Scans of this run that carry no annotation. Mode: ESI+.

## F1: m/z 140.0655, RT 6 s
tall (> 50 %) at m/z 96.078 140.068.
short (≤ 10 %) at m/z 51.939 52.998 55.016 66.973 72.939 97.063 100.030 112.869.

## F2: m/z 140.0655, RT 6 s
tall (> 50 %) at m/z 52.999 96.078.
medium (10–50 %) at m/z 56.940 60.986 67.052 81.054 96.937 122.941 140.069.
short (≤ 10 %) at m/z 97.967.

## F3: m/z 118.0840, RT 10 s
tall (> 50 %) at m/z 118.087.
medium (10–50 %) at m/z 59.073.
short (≤ 10 %) at m/z 58.068 64.976 65.037 77.037 90.902 93.044 103.055 104.966.

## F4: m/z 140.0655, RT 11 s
tall (> 50 %) at m/z 140.069.
medium (10–50 %) at m/z 96.077 97.080.
short (≤ 10 %) at m/z 53.001 55.935 83.927 96.937 97.968 113.101 122.972.

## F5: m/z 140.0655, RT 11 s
tall (> 50 %) at m/z 52.999 96.080 140.066.
medium (10–50 %) at m/z 56.049 69.054 76.936 80.995 81.053 98.083 109.050.

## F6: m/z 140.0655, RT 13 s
tall (> 50 %) at m/z 140.068.
medium (10–50 %) at m/z 96.078.
short (≤ 10 %) at m/z 52.999 71.058 80.994 94.061 97.083 112.935 114.873.

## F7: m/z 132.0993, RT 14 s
tall (> 50 %) at m/z 58.065.
medium (10–50 %) at m/z 59.070 77.038.
short (≤ 10 %) at m/z 51.021 53.038 89.037.

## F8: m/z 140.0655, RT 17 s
tall (> 50 %) at m/z 140.068.
medium (10–50 %) at m/z 96.078.
short (≤ 10 %) at m/z 70.066 70.962 81.997 84.936 94.065 96.924 112.969 113.963.

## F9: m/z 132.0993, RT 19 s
tall (> 50 %) at m/z 58.066.
medium (10–50 %) at m/z 51.021 81.031.
short (≤ 10 %) at m/z 59.063 60.074 77.040 89.039 90.042.

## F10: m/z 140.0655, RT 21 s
tall (> 50 %) at m/z 96.078 140.067.
short (≤ 10 %) at m/z 53.001 55.934 74.094 75.102 80.999 81.055 83.939 86.952.

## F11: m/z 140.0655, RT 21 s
tall (> 50 %) at m/z 53.000 96.079 140.067.
medium (10–50 %) at m/z 52.941 54.945 55.933 57.937 81.055 81.997 96.030.

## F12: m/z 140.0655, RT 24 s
tall (> 50 %) at m/z 140.067.
medium (10–50 %) at m/z 96.076.
short (≤ 10 %) at m/z 52.998 56.940 81.056 82.058 85.931 85.942 86.950 95.987.

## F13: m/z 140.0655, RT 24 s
tall (> 50 %) at m/z 96.076.
medium (10–50 %) at m/z 52.998 56.938 59.005 70.940 83.932 85.940 97.078 114.946 140.064.

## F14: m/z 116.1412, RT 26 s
tall (> 50 %) at m/z 58.063.
medium (10–50 %) at m/z 59.066 59.073.
short (≤ 10 %) at m/z 65.014 65.040 70.066 74.932 75.024.

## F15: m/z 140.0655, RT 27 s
tall (> 50 %) at m/z 140.069.
medium (10–50 %) at m/z 96.077 113.944.
short (≤ 10 %) at m/z 53.001 53.940 80.994 96.935 113.025 114.092.

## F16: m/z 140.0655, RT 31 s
tall (> 50 %) at m/z 58.063 63.022 65.038 83.046 89.038 90.045 115.053.
medium (10–50 %) at m/z 60.984 76.031 77.037.

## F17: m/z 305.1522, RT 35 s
tall (> 50 %) at m/z 104.106 123.044 159.868 261.023 287.131 287.934.
medium (10–50 %) at m/z 135.068 210.078 250.846.

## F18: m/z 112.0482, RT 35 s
tall (> 50 %) at m/z 112.051.
medium (10–50 %) at m/z 55.934 70.039 72.937.
short (≤ 10 %) at m/z 59.930 67.933 71.928 84.058 84.084 84.951.

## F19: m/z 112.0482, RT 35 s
tall (> 50 %) at m/z 55.934 72.939.
medium (10–50 %) at m/z 51.024 57.936 65.037 68.047 70.947 86.033.
short (≤ 10 %) at m/z 89.040.

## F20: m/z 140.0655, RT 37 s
tall (> 50 %) at m/z 140.068.
medium (10–50 %) at m/z 55.935 96.078.
short (≤ 10 %) at m/z 52.999 74.093 82.959 85.077 96.930 97.082 113.057.

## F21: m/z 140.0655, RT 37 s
tall (> 50 %) at m/z 96.078.
medium (10–50 %) at m/z 53.000 67.039 67.052 69.009 81.055 87.003 94.062 97.080 97.088.

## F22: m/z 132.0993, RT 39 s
tall (> 50 %) at m/z 58.065.
medium (10–50 %) at m/z 51.022 77.040.
short (≤ 10 %) at m/z 59.067 63.024 72.935 91.051.

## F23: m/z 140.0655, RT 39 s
tall (> 50 %) at m/z 140.068.
medium (10–50 %) at m/z 96.078.
short (≤ 10 %) at m/z 52.999 72.940 82.061 85.078 97.081 97.966 113.965 114.972.

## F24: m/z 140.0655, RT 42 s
tall (> 50 %) at m/z 96.079.
medium (10–50 %) at m/z 53.000 81.053 99.043 115.055 140.064.
short (≤ 10 %) at m/z 83.930 98.067 104.952 123.040.

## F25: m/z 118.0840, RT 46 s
tall (> 50 %) at m/z 118.086.
medium (10–50 %) at m/z 59.073.
short (≤ 10 %) at m/z 58.064 60.986 64.030 66.045 79.052 90.938 91.051 94.038.

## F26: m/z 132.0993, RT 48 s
tall (> 50 %) at m/z 58.065.
medium (10–50 %) at m/z 59.073 77.040.
short (≤ 10 %) at m/z 51.028 53.038 56.050 57.061 62.929 78.034 89.038.

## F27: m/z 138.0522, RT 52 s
tall (> 50 %) at m/z 77.057 94.084.
medium (10–50 %) at m/z 65.058 72.956 78.060 93.078 95.084 96.098 120.063 121.046.

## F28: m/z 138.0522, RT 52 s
tall (> 50 %) at m/z 65.058.
medium (10–50 %) at m/z 51.040 75.042 77.056 93.076.
short (≤ 10 %) at m/z 52.048 55.953 66.062 92.068 93.085.

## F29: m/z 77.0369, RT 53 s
tall (> 50 %) at m/z 51.040.
medium (10–50 %) at m/z 52.042 61.027 74.034.
short (≤ 10 %) at m/z 64.017 74.946.

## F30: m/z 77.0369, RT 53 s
tall (> 50 %) at m/z 51.040.
medium (10–50 %) at m/z 50.030 52.001 64.015.
short (≤ 10 %) at m/z 51.005 52.035 53.061 74.940.

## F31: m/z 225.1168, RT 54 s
tall (> 50 %) at m/z 84.097 96.100 109.045 114.111 123.065.
medium (10–50 %) at m/z 138.125 140.097 168.089 196.962.

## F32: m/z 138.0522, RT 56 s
tall (> 50 %) at m/z 51.039 65.057.
medium (10–50 %) at m/z 62.036 66.061 75.043 77.046 77.056 93.078.
short (≤ 10 %) at m/z 78.048 93.050.

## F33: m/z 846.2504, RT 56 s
tall (> 50 %) at m/z 687.242.

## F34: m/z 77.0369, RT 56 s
tall (> 50 %) at m/z 52.043.
medium (10–50 %) at m/z 51.040 53.058 62.983.

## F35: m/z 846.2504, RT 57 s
tall (> 50 %) at m/z 846.261.
short (≤ 10 %) at m/z 640.247 689.231 729.220 729.593 787.624 791.229 836.181 841.489 843.094.

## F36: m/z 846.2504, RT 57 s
tall (> 50 %) at m/z 846.260.
short (≤ 10 %) at m/z 167.138 687.246 688.246 689.245 698.598 709.238 710.214 731.219 801.136.

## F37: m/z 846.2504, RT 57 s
tall (> 50 %) at m/z 687.235.
medium (10–50 %) at m/z 688.237 689.247 691.236 846.261.
short (≤ 10 %) at m/z 525.120 690.234 709.211 710.217 733.225.

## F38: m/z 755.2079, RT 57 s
tall (> 50 %) at m/z 687.237.
medium (10–50 %) at m/z 688.244 689.236.
short (≤ 10 %) at m/z 260.087 615.196 652.201 691.256 709.213 710.216 713.205.

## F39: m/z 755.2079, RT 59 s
tall (> 50 %) at m/z 755.215.
short (≤ 10 %) at m/z 104.111 182.781 687.229 688.225 688.368 689.217 690.248 753.258 753.618.

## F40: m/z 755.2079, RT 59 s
tall (> 50 %) at m/z 687.231 688.231 689.230.
medium (10–50 %) at m/z 690.225 691.222.
short (≤ 10 %) at m/z 261.993 669.213 755.210.

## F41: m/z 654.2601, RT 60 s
tall (> 50 %) at m/z 654.270.
short (≤ 10 %) at m/z 197.037 213.056 338.100 411.122 503.151 523.179 537.225 619.219 626.265.

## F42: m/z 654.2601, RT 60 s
tall (> 50 %) at m/z 654.267.
medium (10–50 %) at m/z 84.083 209.043 210.043 211.054 213.065 239.044 293.058 295.072 309.133.

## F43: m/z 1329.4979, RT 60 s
tall (> 50 %) at m/z 676.248 1329.512.
medium (10–50 %) at m/z 677.243.
short (≤ 10 %) at m/z 177.787 677.788 678.231 678.261.

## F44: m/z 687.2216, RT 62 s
tall (> 50 %) at m/z 687.230.
short (≤ 10 %) at m/z 141.133 303.211 588.162 669.223.

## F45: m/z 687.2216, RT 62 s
tall (> 50 %) at m/z 687.230.
short (≤ 10 %) at m/z 270.977 305.001 371.039 403.060 456.122 542.147 552.152 669.219 685.351.

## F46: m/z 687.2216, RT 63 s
tall (> 50 %) at m/z 687.229.
short (≤ 10 %) at m/z 420.085 651.195.

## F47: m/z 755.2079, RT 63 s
tall (> 50 %) at m/z 755.218.
medium (10–50 %) at m/z 687.227.
short (≤ 10 %) at m/z 601.537 671.205 688.226 689.229 691.222 691.303 709.209 710.207.

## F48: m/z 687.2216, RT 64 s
tall (> 50 %) at m/z 687.225.
short (≤ 10 %) at m/z 120.064 122.887 230.147 397.064 479.134 481.127 669.215 685.690.

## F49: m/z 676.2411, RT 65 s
tall (> 50 %) at m/z 676.242.
short (≤ 10 %) at m/z 150.955 158.050 264.009 289.039 358.066 363.050 387.104 457.117 562.152.

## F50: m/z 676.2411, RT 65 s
tall (> 50 %) at m/z 676.243.
medium (10–50 %) at m/z 361.033.
short (≤ 10 %) at m/z 71.002 219.950 277.010 289.110 317.034 335.047 432.140 450.109.

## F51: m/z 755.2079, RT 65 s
tall (> 50 %) at m/z 755.213.
short (≤ 10 %) at m/z 416.061 584.287 630.892 687.218 687.874 688.210 688.246 689.219 746.497.

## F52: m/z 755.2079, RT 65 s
tall (> 50 %) at m/z 755.213.
medium (10–50 %) at m/z 687.219.
short (≤ 10 %) at m/z 369.176 688.222 689.217 689.239 690.234 691.207 709.198 711.202.

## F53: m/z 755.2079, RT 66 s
tall (> 50 %) at m/z 687.222 688.222 689.223.
medium (10–50 %) at m/z 690.226 691.221.
short (≤ 10 %) at m/z 111.031 487.099 669.202 670.231.

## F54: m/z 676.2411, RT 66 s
tall (> 50 %) at m/z 676.240.
short (≤ 10 %) at m/z 258.995 277.019 278.009 289.102 294.007 303.980 317.038 442.123 593.160.

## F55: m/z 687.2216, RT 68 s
tall (> 50 %) at m/z 687.230.
short (≤ 10 %) at m/z 268.078 331.017 384.012 444.071 652.206 669.224 670.196 672.208.

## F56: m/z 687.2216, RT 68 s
tall (> 50 %) at m/z 687.230.
short (≤ 10 %) at m/z 195.142 312.028 323.007 406.055 472.116 486.107 601.206 669.205 683.959.

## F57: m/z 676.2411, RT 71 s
tall (> 50 %) at m/z 676.246.
short (≤ 10 %) at m/z 320.054 321.058 331.019 334.053 450.137 601.126 605.243 621.198 659.225.

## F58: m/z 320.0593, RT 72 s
tall (> 50 %) at m/z 84.071 91.046 305.121.
medium (10–50 %) at m/z 123.072 139.061 219.088 262.044 262.096 266.070.

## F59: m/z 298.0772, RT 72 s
tall (> 50 %) at m/z 269.043 270.051 270.077.
medium (10–50 %) at m/z 137.087 241.046 258.043 265.095 268.108 271.060 273.042.

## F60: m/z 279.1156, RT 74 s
tall (> 50 %) at m/z 249.098.
medium (10–50 %) at m/z 188.130 196.057 209.105 219.092 235.087 237.097 255.073 266.037.
short (≤ 10 %) at m/z 152.864.

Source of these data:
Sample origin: Antarctic bacteria
Instrument: Agilent QTOF
Study: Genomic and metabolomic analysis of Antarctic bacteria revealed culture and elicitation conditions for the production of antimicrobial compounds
